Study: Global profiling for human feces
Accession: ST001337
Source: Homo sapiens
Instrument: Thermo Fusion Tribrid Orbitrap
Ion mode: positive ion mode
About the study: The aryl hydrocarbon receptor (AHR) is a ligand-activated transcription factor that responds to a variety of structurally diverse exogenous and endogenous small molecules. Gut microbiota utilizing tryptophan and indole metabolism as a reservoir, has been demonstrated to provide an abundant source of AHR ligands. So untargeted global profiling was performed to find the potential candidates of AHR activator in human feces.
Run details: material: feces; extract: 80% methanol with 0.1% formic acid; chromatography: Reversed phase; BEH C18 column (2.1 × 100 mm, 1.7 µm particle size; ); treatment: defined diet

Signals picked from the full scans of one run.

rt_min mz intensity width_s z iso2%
2.75 223.1078 3.0e5 7 - -
2.75 310.1286 2.5e5 38 - -
2.75 247.1078 2.1e5 12 - -
2.75 193.1337 2.0e5 8 - -
2.75 202.1228 1.3e5 5 - -
2.75 171.0846 1.0e5 6 - -
2.75 134.0814 8.4e4 15 - -
2.77 137.0599 7.4e5 8 - -
2.77 237.1234 5.8e5 12 - -
2.77 309.1809 5.8e5 6 - -
2.77 223.1442 5.0e5 8 - -
2.77 260.1605 4.4e5 7 - -
2.77 300.0866 4.1e5 5 - -
2.77 109.0651 4.0e5 82 - -
2.77 272.1605 3.7e5 6 - -
2.77 280.1543 3.4e5 8 - -
2.77 166.0500 2.7e5 13 - -
2.77 300.1443 2.3e5 12 - -
2.77 290.1710 2.1e5 5 - -
2.77 242.1025 2.0e5 61 - -
2.77 226.1184 1.4e5 11 - -
2.77 304.1867 1.3e5 7 - -
2.77 260.1494 1.1e5 12 - -
2.77 281.1134 9.7e4 16 - -
2.77 161.0599 9.5e4 16 - -
2.77 380.1342 9.4e4 10 - -
2.77 193.1224 8.0e4 14 - -
2.79 208.0605 1.3e6 8 - -
2.79 190.0500 3.0e5 7 - -
2.79 273.1445 2.8e5 7 - -
2.79 178.0500 2.6e5 5 - -
2.79 260.1283 2.0e5 20 - -
2.79 201.1234 2.0e5 8 - -
2.79 165.0660 1.5e5 6 - -
2.79 301.1758 1.3e5 14 - -
2.79 205.0974 1.0e5 12 - -
2.79 261.0758 1.0e5 5 - -
2.79 337.1393 9.9e4 6 - -
2.81 259.1654 1.8e5 9 - -
2.81 135.0443 1.1e5 30 - -
2.81 100.0396 1.1e5 156 - -
2.83 287.0698 3.5e5 7 - -
2.83 391.1615 2.9e5 7 - -
2.83 328.1391 1.1e5 19 - -
2.85 267.1341 1.2e6 6 - -
2.85 125.0236 6.8e5 8 - -
2.85 360.2131 3.6e5 6 - -
2.85 287.1603 3.1e5 21 - -
2.85 244.6577 2.2e5 5 - -
2.85 204.1232 1.9e5 26 - -
2.85 317.1820 1.6e5 6 - -
2.85 242.1864 1.4e5 6 - -
2.85 176.1072 1.2e5 33 - -
2.87 203.1392 1.1e6 8 - -
2.87 198.0762 6.8e5 8 - -
2.87 207.1130 4.3e5 6 - -
2.87 236.1282 3.3e5 19 - -
2.87 165.1388 1.5e5 8 - -
2.87 204.1596 1.4e5 8 - -
2.87 162.0916 8.5e4 11 - -
2.90 220.1181 9.9e5 6 - -
2.90 256.1293 7.4e5 5 - -
2.90 184.1334 7.1e5 6 - -
2.90 325.1759 6.5e5 6 - -
2.90 299.1239 6.5e5 4 - -
2.90 255.1341 6.5e5 8 - -
2.90 143.1181 5.7e5 6 - -
2.90 308.1970 3.9e5 6 - -
2.90 209.0809 3.6e5 19 - -
2.90 175.1232 3.4e5 5 - -
2.90 196.0606 3.1e5 9 - -
2.90 269.1861 3.0e5 8 - -
2.90 241.0708 3.0e5 8 - -
2.90 213.0871 2.9e5 5 - -
2.90 262.1075 2.3e5 49 - -
2.90 327.1076 1.9e5 6 - -
2.90 332.1816 1.8e5 5 - -
2.90 180.1384 1.5e5 5 - -
2.90 282.1450 1.4e5 21 - -
2.90 311.1239 1.2e5 11 - -
2.90 196.1333 1.2e5 151 - -
2.90 282.0974 1.1e5 18 - -
2.90 323.1239 1.0e5 9 - -
2.90 267.1275 1.0e5 234 - -
2.92 146.0602 1.3e6 6 - -
2.92 274.1075 5.9e5 6 - -
2.92 229.1548 4.9e5 9 - -
2.92 292.1181 2.9e5 14 - -
2.92 197.0810 2.4e5 83 - -
2.92 275.1967 2.4e5 8 - -
2.92 303.1339 1.6e5 16 - -
2.92 271.1654 1.6e5 17 - -
2.92 342.2024 1.6e5 7 - -
2.92 304.1546 9.7e4 12 - -
2.92 223.0602 9.3e4 5 - -
2.94 170.0813 1.4e6 10 - -
2.94 298.1762 1.0e6 6 - -
2.94 347.1239 5.5e5 8 - -
2.94 230.1388 4.1e5 8 - -
2.94 359.2654 3.9e5 6 - -
2.94 289.1184 3.9e5 8 - -
2.94 247.1290 2.6e5 5 - -
2.94 179.1180 1.2e5 12 - -
2.96 243.1341 8.0e5 8 - -
2.96 85.0651 6.6e5 11 - -
2.96 265.1548 5.8e5 7 - -
2.96 269.1133 4.1e5 10 - -
2.96 258.1126 3.9e5 13 - -
2.96 261.1446 2.7e5 8 - -
2.96 346.1974 1.7e5 6 - -
2.96 202.1228 1.4e5 7 - -
2.96 175.0949 1.3e5 5 - -
2.96 353.1344 1.1e5 5 - -
2.96 187.0967 1.0e5 9 - -
2.98 259.1079 1.1e5 6 - -
2.98 102.0633 1.1e5 31 - -
3.00 289.2123 3.3e5 5 - -
3.00 213.1598 1.6e5 49 - -
3.00 259.1655 1.5e5 6 - -
3.00 329.1820 1.2e5 15 - -
3.00 355.1501 1.0e5 10 - -
3.00 275.1391 9.0e4 7 - -
3.02 182.0813 1.3e6 7 - -
3.02 183.0653 1.0e6 7 - -
3.02 218.1024 7.2e5 9 - -
3.02 160.1334 6.8e5 6 - -
3.02 130.0501 6.0e5 8 - -
3.02 105.0702 5.5e5 8 - -
3.02 165.0548 5.0e5 7 - -
3.02 209.0922 3.5e5 8 - -
3.02 259.1766 2.8e5 7 - -
3.02 246.1126 2.4e5 21 - -
3.02 148.0606 2.3e5 9 - -
3.02 246.1337 2.1e5 6 - -
3.02 302.1023 1.7e5 17 - -
3.02 255.0976 1.4e5 22 - -
3.02 304.1658 1.3e5 5 - -
3.02 337.1395 1.3e5 59 - -
3.02 245.1497 1.1e5 11 - -
3.02 273.1810 1.1e5 11 - -
3.02 348.1442 9.5e4 8 - -
3.02 263.1028 9.2e4 14 - -
3.02 312.1444 8.5e4 33 - -
3.04 240.1231 7.4e5 8 - -
3.04 153.0548 5.4e5 11 - -
3.04 320.1970 5.0e5 6 - -
3.04 179.0816 2.8e5 6 - -
3.04 302.1388 2.8e5 9 - -
3.04 204.1363 2.6e5 6 - -
3.04 223.0966 1.6e5 12 - -
3.04 315.1551 1.6e5 17 - -
3.04 243.1704 1.5e5 17 - -
3.04 270.1926 1.5e5 6 - -
3.04 220.1334 1.3e5 83 - -
3.04 192.1384 1.3e5 13 - -
3.06 212.1030 6.5e5 5 - -
3.06 169.0497 4.2e5 7 - -
3.06 179.0704 3.4e5 12 - -
3.06 187.0602 3.3e5 5 - -
3.06 274.1287 1.7e5 12 - -
3.06 387.2715 1.5e5 6 - -
3.06 242.1388 1.0e5 7 - -
3.06 350.1598 1.0e5 6 - -
3.06 184.0605 8.6e4 6 - -
3.08 306.1700 3.1e5 6 - -
3.08 262.1439 2.3e5 29 - -
3.08 367.1498 2.1e5 11 - -
3.08 279.1704 1.8e5 6 - -
3.08 318.1337 1.6e5 117 - -
3.08 229.1072 1.6e5 35 - -
3.08 308.1492 1.3e5 82 - -
3.08 378.1184 1.3e5 6 - -
3.08 310.1762 1.2e5 12 - -
3.08 261.1236 1.2e5 25 - -
3.08 174.1490 1.1e5 5 - -
3.08 267.1705 9.7e4 11 - -
3.10 192.0656 1.1e6 7 - -
3.10 323.1966 2.2e5 8 - -
3.10 360.2130 1.7e5 5 - -
3.10 333.1656 9.6e4 6 - -
3.12 283.1653 9.8e5 6 - -
3.12 359.2653 4.6e5 11 - -
3.12 235.1441 2.2e5 7 - -
3.12 210.0398 2.1e5 7 - -
3.12 227.0663 1.9e5 7 - -
3.12 241.0820 1.0e5 13 - -
3.12 326.1235 9.4e4 28 - -
3.12 227.1265 8.9e4 8 - -
3.14 97.0651 9.6e5 33 - -
3.14 230.1388 7.8e5 7 - -
3.14 224.1758 5.7e5 6 - -
3.14 222.0762 3.0e5 8 - -
3.14 304.1544 1.7e5 14 - -
3.14 199.0601 1.3e5 11 - -
3.14 222.1491 1.2e5 7 - -
3.14 153.1024 1.2e5 190 - -
3.14 332.1129 1.0e5 31 - -
3.14 244.1656 1.0e5 6 - -
3.14 193.0972 9.2e4 5 - -
3.14 103.1232 8.1e4 21 - -
